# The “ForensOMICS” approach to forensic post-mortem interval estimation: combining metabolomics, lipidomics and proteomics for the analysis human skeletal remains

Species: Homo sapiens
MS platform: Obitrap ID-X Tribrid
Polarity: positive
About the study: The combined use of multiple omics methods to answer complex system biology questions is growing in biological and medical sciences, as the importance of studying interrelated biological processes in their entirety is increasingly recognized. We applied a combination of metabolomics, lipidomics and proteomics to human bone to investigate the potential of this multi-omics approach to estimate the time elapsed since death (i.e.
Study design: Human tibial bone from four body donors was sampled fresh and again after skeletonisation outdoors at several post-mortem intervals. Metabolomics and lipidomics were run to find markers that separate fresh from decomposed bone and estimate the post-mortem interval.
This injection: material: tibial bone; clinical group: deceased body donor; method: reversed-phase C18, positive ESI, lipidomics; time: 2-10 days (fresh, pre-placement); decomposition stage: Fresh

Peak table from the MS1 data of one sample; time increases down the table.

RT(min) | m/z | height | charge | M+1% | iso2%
10.60 | 823.076 | 6.6e5 | - | - | -
10.60 | 641.778 | 6.6e5 | - | - | -
10.60 | 672.491 | 6.5e5 | - | - | -
10.60 | 601.471 | 6.1e5 | - | - | -
10.60 | 841.690 | 5.7e5 | - | - | -
10.60 | 967.811 | 5.7e5 | - | - | -
10.60 | 771.553 | 5.5e5 | - | - | -
10.60 | 990.682 | 5.3e5 | - | - | -
10.60 | 859.104 | 9.1e5 | - | - | -
10.60 | 567.362 | 6.2e5 | - | - | -
10.60 | 493.986 | 5.7e5 | - | - | -
10.60 | 572.935 | 5.5e5 | - | - | -
10.61 | 867.704 | 1.6e6 | - | - | -
10.61 | 946.655 | 9.0e5 | - | - | -
10.61 | 885.550 | 8.8e5 | - | - | -
10.61 | 932.138 | 8.0e5 | - | - | -
10.61 | 981.819 | 6.1e5 | - | - | -
10.61 | 798.501 | 5.5e5 | - | - | -
10.64 | 804.672 | 7.4e5 | - | - | -
10.65 | 663.572 | 2.5e6 | 1 | 52 | -
10.65 | 788.677 | 2.3e6 | 1 | 59 | -
10.65 | 708.630 | 1.3e6 | 1 | 53 | -
10.65 | 816.707 | 8.1e5 | - | - | -
10.65 | 519.712 | 7.4e5 | - | - | -
10.65 | 664.661 | 7.3e5 | - | - | -
10.67 | 583.746 | 5.4e5 | - | - | -
10.68 | 947.808 | 1.2e6 | - | - | -
10.68 | 878.780 | 1.6e6 | 1 | 68 | -
10.68 | 985.824 | 6.0e5 | - | - | -
10.68 | 569.070 | 5.4e5 | - | - | -
10.69 | 651.790 | 5.7e5 | - | - | -
10.70 | 914.741 | 1.5e6 | - | - | -
10.71 | 939.831 | 1.3e6 | - | - | -
10.72 | 814.692 | 1.4e6 | 1 | 63 | -
10.73 | 929.721 | 7.0e5 | 1 | 63 | -
10.73 | 990.179 | 6.5e5 | - | - | -
10.73 | 504.368 | 5.4e5 | - | - | -
10.74 | 904.796 | 2.2e6 | 1 | 56 | -
10.74 | 946.803 | 1.6e6 | - | - | -
10.74 | 887.732 | 1.5e6 | - | - | -
10.74 | 972.822 | 8.5e5 | 1 | 74 | -
10.74 | 868.789 | 7.5e5 | - | - | -
10.74 | 776.488 | 6.6e5 | - | - | -
10.74 | 1012.193 | 5.7e5 | - | - | -
10.75 | 951.841 | 6.8e5 | - | - | -
10.75 | 931.815 | 6.1e5 | - | - | -
10.77 | 724.646 | 1.2e6 | 1 | 41 | -
10.77 | 885.784 | 7.8e5 | - | - | -
10.77 | 877.769 | 6.5e5 | - | - | -
10.77 | 989.678 | 6.2e5 | 1 | 64 | -
10.79 | 750.661 | 1.1e6 | 1 | 57 | -
10.79 | 863.537 | 7.2e5 | - | - | -
10.79 | 850.750 | 7.1e5 | 1 | 49 | -
10.79 | 553.022 | 5.5e5 | - | - | -
10.81 | 510.368 | 6.1e5 | - | - | -
10.82 | 950.837 | 1.2e6 | - | - | -
10.83 | 478.976 | 5.7e5 | - | - | -
10.83 | 823.076 | 5.5e5 | - | - | -
10.83 | 554.394 | 5.9e5 | - | - | -
10.84 | 552.352 | 1.0e6 | - | - | -
10.84 | 968.825 | 6.5e5 | - | - | -
10.84 | 611.054 | 5.9e5 | - | - | -
10.84 | 910.626 | 5.8e5 | - | - | -
10.85 | 1156.340 | 5.6e5 | 1 | 78 | -
10.85 | 577.367 | 5.5e5 | - | - | -
10.86 | 867.784 | 2.5e6 | - | - | -
10.86 | 1128.315 | 2.5e6 | 1 | 104 | 93
10.86 | 989.857 | 1.6e6 | 1 | 62 | -
10.86 | 840.707 | 8.9e5 | 1 | 68 | -
10.86 | 955.736 | 6.9e5 | 1 | 53 | -
10.87 | 965.779 | 1.1e6 | 1 | 60 | -
10.87 | 930.812 | 8.7e5 | - | - | -
10.89 | 988.853 | 2.2e6 | - | - | -
10.89 | 874.787 | 7.3e5 | 1 | 85 | -
10.89 | 969.827 | 5.7e5 | - | - | -
10.90 | 601.520 | 1.0e6 | - | - | -
10.90 | 900.804 | 6.7e5 | 1 | 72 | -
10.90 | 551.504 | 5.6e5 | - | - | -
10.91 | 899.762 | 1.9e6 | - | - | -
10.92 | 903.784 | 6.0e5 | - | - | -
10.92 | 613.096 | 5.5e5 | - | - | -
10.92 | 950.725 | 5.4e5 | - | - | -
10.93 | 504.702 | 5.6e5 | - | - | -
10.97 | 856.702 | 1.6e6 | 1 | 61 | 25
10.97 | 923.812 | 1.6e6 | 1 | 44 | -
10.97 | 768.698 | 7.7e5 | - | - | -
10.97 | 873.714 | 7.7e5 | 1 | 61 | -
10.97 | 611.388 | 6.3e5 | - | - | -
10.98 | 894.772 | 2.3e6 | 1 | 76 | -
10.99 | 973.862 | 5.9e5 | - | - | -
11.00 | 922.807 | 2.7e6 | - | - | -
11.00 | 743.616 | 1.3e6 | 1 | 56 | -
11.00 | 907.816 | 5.8e5 | - | - | -
11.01 | 838.749 | 2.7e6 | 1 | 64 | 17
11.01 | 900.772 | 1.2e6 | - | - | -
11.02 | 770.635 | 1.4e6 | 1 | 28 | -
11.05 | 769.632 | 2.3e6 | - | - | -
11.05 | 794.714 | 1.6e6 | - | - | -
11.05 | 538.011 | 9.4e5 | - | - | -
11.05 | 936.764 | 7.9e5 | 1 | 53 | -
11.05 | 903.130 | 7.8e5 | - | - | -
11.05 | 666.467 | 7.6e5 | - | - | -
11.05 | 933.831 | 6.5e5 | - | - | -
11.05 | 910.625 | 6.4e5 | - | - | -
11.05 | 1186.851 | 5.6e5 | - | - | -
11.05 | 599.882 | 5.5e5 | - | - | -
11.05 | 614.448 | 5.4e5 | - | - | -
11.05 | 629.469 | 5.4e5 | - | - | -
11.06 | 908.733 | 2.5e6 | 1 | 68 | -
11.06 | 795.648 | 2.0e6 | - | - | -
11.06 | 906.811 | 9.9e5 | - | - | -
11.06 | 970.842 | 8.7e5 | - | - | -
11.06 | 972.857 | 7.6e5 | - | - | -
11.07 | 948.822 | 1.9e6 | - | - | -
11.07 | 583.745 | 6.4e5 | - | - | -
11.09 | 671.129 | 5.6e5 | - | - | -
11.09 | 971.845 | 5.4e5 | - | - | -
11.10 | 976.852 | 1.4e6 | - | - | -
11.10 | 796.651 | 1.4e6 | - | - | -
11.10 | 846.745 | 1.0e6 | - | - | -
11.10 | 581.703 | 1.0e6 | - | - | -
11.10 | 681.141 | 5.9e5 | - | - | -
11.10 | 611.054 | 5.4e5 | - | - | -
11.11 | 975.841 | 9.1e5 | - | - | -
11.13 | 974.838 | 1.4e6 | - | - | -
11.13 | 949.826 | 1.3e6 | - | - | -
11.13 | 1002.869 | 8.1e5 | 1 | 75 | -
11.14 | 942.781 | 1.5e6 | - | - | -
11.14 | 977.856 | 1.0e6 | 1 | 53 | -
11.16 | 578.414 | 1.2e6 | - | - | -
11.16 | 510.034 | 8.1e5 | - | - | -
11.16 | 915.764 | 7.9e5 | - | - | -
11.17 | 847.678 | 1.2e6 | 1 | 60 | -
11.17 | 966.860 | 1.1e6 | 1 | 27 | -
11.17 | 912.814 | 7.3e5 | - | - | -
11.17 | 967.795 | 5.7e5 | - | - | -
11.21 | 752.676 | 1.2e6 | 1 | 61 | -
11.21 | 873.694 | 8.8e5 | 1 | 54 | -
11.21 | 780.705 | 6.2e5 | - | - | -
11.22 | 577.744 | 2.2e6 | - | - | -
11.24 | 567.362 | 9.7e5 | - | - | -
11.24 | 878.780 | 9.2e5 | 1 | 53 | -
11.24 | 991.872 | 8.8e5 | - | - | -
11.24 | 612.761 | 8.7e5 | - | - | -
11.24 | 509.699 | 8.2e5 | - | - | -
11.24 | 596.713 | 7.2e5 | - | - | -
11.24 | 688.436 | 6.2e5 | - | - | -
11.24 | 778.692 | 1.9e6 | 1 | 46 | -
11.24 | 478.976 | 5.7e5 | - | - | -
11.25 | 932.827 | 7.5e5 | - | - | -
11.25 | 783.648 | 5.5e5 | - | - | -
11.28 | 896.767 | 2.0e6 | 1 | 59 | -
11.28 | 804.707 | 1.7e6 | 1 | 63 | -
11.28 | 858.718 | 1.7e6 | 1 | 65 | 24
11.28 | 806.722 | 1.0e6 | - | - | -
11.28 | 887.751 | 7.5e5 | - | - | -
11.28 | 872.761 | 6.6e5 | - | - | -
11.28 | 923.843 | 6.5e5 | - | - | -
11.29 | 922.776 | 1.8e6 | - | - | -
11.29 | 832.737 | 9.6e5 | 1 | 61 | -
11.29 | 899.709 | 7.9e5 | 1 | 76 | 39
11.32 | 952.804 | 5.8e5 | - | - | -
11.33 | 680.477 | 1.0e6 | - | - | -
11.34 | 578.079 | 2.0e6 | - | - | -
11.34 | 926.786 | 1.3e6 | - | - | -
11.34 | 831.726 | 6.4e5 | - | - | -
11.35 | 483.377 | 1.7e6 | - | - | -
11.35 | 949.788 | 8.7e5 | - | - | -
11.37 | 563.069 | 2.5e6 | - | - | -
11.37 | 592.420 | 2.3e6 | - | - | -
11.37 | 505.892 | 2.1e6 | - | - | -
11.37 | 925.782 | 2.0e6 | - | - | -
11.37 | 491.375 | 1.9e6 | - | - | -
11.37 | 602.443 | 1.9e6 | - | - | -
11.37 | 550.419 | 1.8e6 | - | - | -
11.37 | 580.430 | 1.7e6 | - | - | -
11.37 | 523.001 | 1.5e6 | 3 | 78 | -
11.37 | 651.122 | 1.4e6 | - | - | -
11.37 | 583.076 | 1.3e6 | - | - | -
11.37 | 666.132 | 1.3e6 | - | - | -
11.37 | 554.060 | 1.3e6 | - | - | -
11.37 | 830.723 | 1.3e6 | - | - | -
11.37 | 638.973 | 1.2e6 | - | - | -
11.37 | 950.798 | 9.6e5 | 1 | 89 | -
11.37 | 504.368 | 9.3e5 | - | - | -
11.37 | 596.378 | 9.3e5 | - | - | -
11.37 | 641.778 | 8.7e5 | - | - | -
11.37 | 948.787 | 8.6e5 | - | - | -
11.37 | 708.512 | 7.9e5 | 1 | 44 | -
11.37 | 514.391 | 7.4e5 | - | - | -
11.37 | 611.054 | 6.9e5 | - | - | -
11.37 | 974.874 | 6.9e5 | - | - | -
11.37 | 538.346 | 6.2e5 | - | - | -
11.37 | 469.863 | 6.2e5 | - | - | -
11.37 | 927.725 | 5.7e5 | - | - | -
11.37 | 815.579 | 5.7e5 | - | - | -
11.37 | 858.755 | 5.6e5 | - | - | -
11.37 | 622.773 | 5.5e5 | - | - | -
11.37 | 732.462 | 5.4e5 | - | - | -
11.38 | 524.375 | 1.2e6 | - | - | -
